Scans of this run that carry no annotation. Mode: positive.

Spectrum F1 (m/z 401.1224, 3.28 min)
401.120(100)|365.192(17)|341.145(11)|337.997(13)|330.115(14)|307.046(16)|269.120(12)|235.042(13)|195.106(12)|187.027(12)

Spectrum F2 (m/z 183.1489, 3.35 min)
183.152(100)|179.002(6)|159.970(15)|157.147(11)|156.138(54)|143.969(8)|141.959(15)|131.980(17)|125.058(11)|125.037(19)

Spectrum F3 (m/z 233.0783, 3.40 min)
233.078(100)|221.953(1)|217.107(4)|214.982(1)|193.001(1)|191.017(2)|86.096(4)

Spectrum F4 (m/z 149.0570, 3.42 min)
149.061(100)|142.988(17)|105.036(29)

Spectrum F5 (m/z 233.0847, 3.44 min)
217.105(35)|215.156(66)|211.122(71)|186.099(22)|86.093(100)

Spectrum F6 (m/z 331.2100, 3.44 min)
331.213(100)|313.164(11)|306.188(11)|281.077(12)|205.994(13)|173.115(4)|140.065(10)|98.986(8)

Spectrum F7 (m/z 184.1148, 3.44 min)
184.115(100)|179.115(15)|163.116(7)|162.099(7)|161.101(53)|160.970(7)|159.969(7)|145.113(10)|90.947(9)|83.085(9)

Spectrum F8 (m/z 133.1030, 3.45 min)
87.098(100)|86.096(81)

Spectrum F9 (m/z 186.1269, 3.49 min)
181.123(61)|180.982(10)|180.114(9)|163.942(12)|163.113(100)|145.103(20)|127.094(22)|122.066(10)|99.062(11)|84.091(11)

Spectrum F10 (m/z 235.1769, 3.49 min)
217.093(53)|192.958(44)|191.133(47)|168.975(52)|157.068(44)|111.126(14)|86.098(100)

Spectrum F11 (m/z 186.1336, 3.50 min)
181.133(28)|169.090(12)|163.115(100)|162.105(14)|153.095(9)|146.108(16)|135.949(13)|122.072(19)|121.071(12)|91.957(14)

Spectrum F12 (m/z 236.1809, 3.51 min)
219.032(60)|178.966(49)|86.099(100)

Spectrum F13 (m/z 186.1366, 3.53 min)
182.122(13)|181.129(19)|175.971(5)|171.046(5)|163.115(100)|127.099(9)|107.053(7)|93.038(4)

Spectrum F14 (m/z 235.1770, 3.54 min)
235.181(100)|218.979(3)|216.956(4)|207.053(3)|170.985(2)|164.996(4)|125.030(3)|86.095(15)

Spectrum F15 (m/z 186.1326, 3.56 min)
186.129(76)|182.138(10)|181.127(30)|163.115(100)|163.001(10)|146.103(12)|107.052(12)|95.016(13)|93.038(17)|80.998(12)

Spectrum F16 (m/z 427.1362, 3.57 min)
427.141(100)|424.243(20)|348.869(18)|341.247(18)|240.080(20)|221.143(16)|209.082(33)|125.064(22)|123.101(21)|123.044(20)

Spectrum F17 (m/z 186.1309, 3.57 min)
186.130(72)|181.128(16)|177.015(14)|163.114(100)|160.015(15)|145.102(16)|143.088(16)|127.092(33)|125.033(19)|91.053(19)

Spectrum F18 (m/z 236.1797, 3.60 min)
236.182(83)|214.883(29)|174.026(49)|135.999(31)|125.031(10)|86.096(100)

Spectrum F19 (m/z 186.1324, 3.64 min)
186.133(57)|181.124(31)|176.977(8)|164.114(8)|163.114(100)|146.115(5)|145.104(15)|127.091(21)|126.024(11)|116.002(7)

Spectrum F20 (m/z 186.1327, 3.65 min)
186.131(43)|181.125(35)|165.112(10)|163.115(100)|139.113(10)|127.092(13)|100.068(12)|85.027(9)|79.023(9)|75.028(9)

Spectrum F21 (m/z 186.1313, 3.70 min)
186.132(100)|181.126(20)|164.119(15)|163.114(73)|146.960(10)|146.113(9)|145.106(12)|127.090(10)|115.006(10)|89.046(10)

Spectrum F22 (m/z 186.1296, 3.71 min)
186.131(100)|181.126(23)|164.116(8)|163.115(72)|162.097(5)|145.108(7)|121.061(4)|114.975(4)|104.009(4)|95.015(4)

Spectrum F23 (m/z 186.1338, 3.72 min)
186.132(47)|182.137(12)|181.120(22)|180.014(7)|165.113(7)|164.114(14)|163.114(100)|145.100(7)|140.112(8)|127.094(19)

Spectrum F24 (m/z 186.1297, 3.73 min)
186.131(83)|181.128(34)|165.108(8)|163.114(100)|159.001(9)|146.104(7)|145.105(6)|139.123(10)|99.062(8)|79.020(9)

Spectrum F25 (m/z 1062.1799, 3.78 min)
1027.887(17)|1016.001(18)|645.028(19)|644.011(100)|616.272(12)|553.849(15)|468.172(12)|365.093(27)|357.889(18)|301.103(14)

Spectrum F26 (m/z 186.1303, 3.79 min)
186.130(56)|182.123(5)|181.127(41)|180.029(6)|164.118(7)|163.114(100)|145.107(16)|127.097(8)|104.053(5)|97.995(7)

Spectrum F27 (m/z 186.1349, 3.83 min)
182.119(15)|181.124(46)|164.118(20)|163.114(100)|145.103(29)|135.084(12)|127.093(22)|101.987(6)|99.063(12)|97.047(11)

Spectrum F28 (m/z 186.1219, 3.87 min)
182.121(5)|181.124(26)|177.021(6)|164.116(12)|163.115(100)|161.100(4)|145.107(18)|127.095(6)|107.053(8)|80.026(5)

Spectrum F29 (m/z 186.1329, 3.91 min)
186.130(53)|181.123(28)|177.022(8)|165.112(7)|164.120(9)|163.115(100)|163.003(10)|146.104(9)|145.106(28)|108.053(8)

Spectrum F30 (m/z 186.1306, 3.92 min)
186.131(21)|181.128(39)|164.123(7)|163.117(100)|145.104(18)|99.065(5)

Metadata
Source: Homo sapiens
Acquired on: maXis
Preparation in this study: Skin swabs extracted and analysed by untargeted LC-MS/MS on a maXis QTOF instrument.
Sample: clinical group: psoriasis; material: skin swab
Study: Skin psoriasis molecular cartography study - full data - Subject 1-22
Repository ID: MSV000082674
